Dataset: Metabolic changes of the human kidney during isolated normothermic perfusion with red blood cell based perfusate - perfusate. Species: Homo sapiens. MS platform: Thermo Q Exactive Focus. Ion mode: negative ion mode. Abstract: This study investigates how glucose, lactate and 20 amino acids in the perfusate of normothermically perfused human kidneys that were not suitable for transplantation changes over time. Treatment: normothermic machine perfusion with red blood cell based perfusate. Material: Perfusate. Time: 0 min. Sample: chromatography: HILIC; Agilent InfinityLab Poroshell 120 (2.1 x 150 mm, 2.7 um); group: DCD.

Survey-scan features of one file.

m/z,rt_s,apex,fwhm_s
221.049,494,5.9e4,34
71.014,495,1.8e5,3
181.006,495,1.2e5,16
207.139,495,3.0e4,206
328.124,496,2.2e5,9
299.007,496,1.3e5,36
72.993,496,4.2e4,47
326.109,496,3.3e4,8
249.061,496,6.3e4,7
226.065,496,3.0e4,17
229.119,497,1.8e5,9
116.035,497,4.8e4,9
128.073,497,4.0e4,2
292.115,497,3.7e4,10
84.009,497,2.5e5,50
332.096,497,8.8e4,7
210.038,498,2.1e5,7
315.142,498,5.5e4,7
150.017,498,4.2e4,7
279.059,498,1.2e5,6
213.012,498,8.4e4,7
228.960,498,3.9e4,7
415.121,499,1.8e5,7
306.993,499,9.0e4,48
129.032,499,5.3e4,7
278.092,499,2.0e5,20
71.014,499,1.6e5,1
187.041,499,1.3e5,2
185.993,499,8.9e4,6
132.900,499,6.3e4,3
162.893,499,3.6e4,46
186.045,499,3.4e4,1
450.147,500,4.0e4,23
71.014,501,1.6e5,2
432.136,501,5.7e4,34
281.997,502,5.7e4,31
209.064,502,4.5e4,21
71.013,502,1.2e5,2
127.076,502,9.2e4,13
215.129,502,6.7e4,8
